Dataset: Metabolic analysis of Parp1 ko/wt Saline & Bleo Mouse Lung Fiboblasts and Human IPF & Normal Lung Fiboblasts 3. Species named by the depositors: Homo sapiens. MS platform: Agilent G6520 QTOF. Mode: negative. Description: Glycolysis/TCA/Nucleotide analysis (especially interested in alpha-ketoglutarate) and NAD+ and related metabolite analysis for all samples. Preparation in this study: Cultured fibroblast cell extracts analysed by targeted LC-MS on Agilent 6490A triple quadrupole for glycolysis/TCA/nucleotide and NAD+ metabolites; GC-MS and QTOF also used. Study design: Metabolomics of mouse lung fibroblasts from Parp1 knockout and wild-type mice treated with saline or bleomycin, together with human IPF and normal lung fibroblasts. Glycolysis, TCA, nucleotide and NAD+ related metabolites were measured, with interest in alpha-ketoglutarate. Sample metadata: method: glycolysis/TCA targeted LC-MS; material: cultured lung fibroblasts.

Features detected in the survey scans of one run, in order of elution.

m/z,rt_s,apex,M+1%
172.957,237,8.3e2,-
171.097,237,8.3e2,-
437.281,237,7.9e2,-
435.241,237,7.6e2,-
383.306,237,7.4e2,-
276.167,237,7.4e2,-
325.309,238,2.2e3,27
181.070,238,2.1e3,-
239.072,238,1.6e3,-
392.228,238,1.4e3,-
422.230,238,1.2e3,-
820.524,238,1.1e3,-
780.579,238,9.4e2,-
572.479,239,1.1e3,-
968.998,239,7.4e2,-
256.237,240,2.0e3,-
530.301,240,8.9e2,-
334.282,241,2.6e3,-
386.239,241,2.2e3,-
323.295,241,1.0e3,-
393.247,241,9.5e2,-
199.166,241,7.7e2,-
360.297,242,2.2e3,-
176.045,242,1.4e3,-
143.107,242,1.3e3,-
437.274,242,1.0e3,-
305.018,242,9.0e2,-
395.268,242,8.4e2,-
686.601,242,7.8e2,-
153.057,242,7.5e2,-
193.057,243,1.5e3,-
235.180,243,9.6e2,-
183.005,243,8.5e2,-
718.518,243,7.3e2,-
285.100,244,2.3e3,-
143.034,244,1.6e3,-
298.282,245,2.0e3,-
720.327,245,1.4e3,-
407.260,245,1.2e3,-
437.281,245,9.2e2,-
739.522,245,7.8e2,-
360.220,246,1.1e3,-
366.221,247,2.0e3,-
368.253,247,1.2e3,-
131.036,247,8.3e2,-
717.510,248,1.4e3,-
1008.013,249,1.0e3,-
821.541,250,1.0e3,-
509.313,251,3.4e3,35
722.326,251,2.1e3,-
342.239,251,1.4e3,-
511.326,252,2.0e3,40
737.525,252,7.7e2,-
343.241,253,1.3e3,-
369.241,253,1.2e3,-
347.005,253,9.8e2,-
345.251,253,9.1e2,-
999.011,253,8.8e2,-
225.081,253,7.8e2,-
360.225,254,1.0e3,-
1031.012,254,8.9e2,-
487.314,254,7.7e2,-
464.328,256,2.7e3,-
485.305,256,2.2e3,-
342.231,256,1.9e3,-
423.242,256,9.3e2,-
365.335,256,8.8e2,-
240.079,256,7.5e2,-
311.160,257,2.7e3,23
465.309,257,2.5e3,-
360.221,257,1.1e3,-
171.100,257,1.0e3,-
298.998,257,8.5e2,-
1046.000,257,8.1e2,-
818.593,257,7.8e2,-
744.551,258,2.6e3,-
275.052,258,1.1e3,-
466.306,258,1.1e3,-
595.396,258,7.7e2,-
209.079,258,7.5e2,-
321.230,259,1.7e3,-
717.519,259,1.2e3,-
320.238,259,9.0e2,-
293.242,259,8.9e2,-
279.039,259,8.6e2,-
821.533,260,9.2e2,-
316.238,260,7.3e2,-
761.571,261,7.7e2,-
858.967,262,8.1e2,-
321.226,263,1.5e3,-
131.033,263,8.5e2,-
176.989,263,7.9e2,-
907.533,264,3.2e3,67
378.237,264,1.0e3,-
227.198,264,9.4e2,-
890.587,264,8.5e2,-
895.560,265,1.2e3,-
325.198,265,1.0e3,-
409.271,265,8.0e2,-
259.243,266,1.3e3,-
265.145,266,7.6e2,-
218.032,267,9.9e2,-
265.148,267,7.5e2,-
914.582,268,3.2e3,40
870.555,268,2.6e3,-
121.064,268,2.4e3,-
342.215,268,1.2e3,-
460.300,268,1.1e3,-
315.218,269,2.8e3,-
299.257,269,2.3e3,-
203.019,269,2.1e3,-
897.567,269,1.3e3,63
872.548,270,2.3e3,-
899.565,270,1.6e3,64
890.574,270,1.1e3,-
897.021,270,9.0e2,-
707.303,270,7.3e2,-
166.029,271,1.9e3,-
268.236,271,1.9e3,-
865.552,271,9.4e2,-
682.595,271,8.9e2,-
258.239,272,2.7e3,-
841.524,272,9.8e2,-
316.214,272,8.3e2,-
843.537,273,2.8e3,57
868.542,273,2.0e3,-
890.588,274,1.3e3,-
796.535,274,1.1e3,-
896.567,274,9.1e2,-
898.560,274,7.7e2,-
375.224,275,1.4e3,-
337.226,275,1.3e3,-
879.503,275,9.0e2,84
897.010,275,8.5e2,-
315.212,276,2.5e3,-
241.074,276,2.1e3,-
199.007,276,1.8e3,-
1008.005,276,1.1e3,35
873.550,276,1.1e3,-
467.304,276,1.1e3,-
313.193,276,7.9e2,-
472.182,276,7.6e2,-
275.053,277,8.1e2,-
780.578,277,7.7e2,-
271.231,278,2.1e3,-
1174.221,278,7.6e2,-
433.280,279,2.4e3,-
363.210,279,1.2e3,-
265.217,279,1.1e3,-
349.261,279,7.9e2,-
291.209,280,1.7e3,-
150.935,280,1.0e3,-
897.017,281,1.2e3,-
785.980,281,9.3e2,-
275.201,282,3.0e3,25
807.501,282,2.6e3,-
293.184,282,2.4e3,-
240.078,282,1.5e3,-
884.001,282,1.0e3,-
357.931,282,8.4e2,-
305.019,282,7.8e2,-
999.016,282,7.7e2,-
297.247,283,2.6e3,-
349.205,283,1.4e3,-
809.513,283,1.2e3,-
767.532,283,1.1e3,-
831.500,283,1.0e3,-
901.549,283,8.7e2,-
560.309,283,7.7e2,-
242.219,284,2.9e3,-
348.261,284,2.6e3,-
247.038,284,1.6e3,-
421.228,284,1.2e3,-
365.218,284,9.6e2,-
271.226,285,2.5e3,20
399.254,285,2.3e3,-
434.279,285,8.3e2,-
560.302,285,7.3e2,-
381.213,286,2.7e3,31
243.064,286,1.2e3,-
218.031,286,7.3e2,-
249.185,287,3.0e3,29
311.161,287,2.0e3,-
208.071,287,1.1e3,-
383.229,288,1.9e3,-
239.201,288,1.9e3,-
311.156,288,1.2e3,-
808.507,288,1.2e3,-
235.179,288,8.9e2,-
512.306,289,2.5e3,-
559.300,289,1.8e3,-
325.215,289,1.4e3,-
193.054,289,1.4e3,-
114.030,289,1.3e3,-
223.021,289,9.7e2,-
533.285,290,1.9e3,-
247.169,290,1.5e3,-
311.290,290,1.1e3,-
701.531,290,9.0e2,-
341.215,290,8.7e2,-
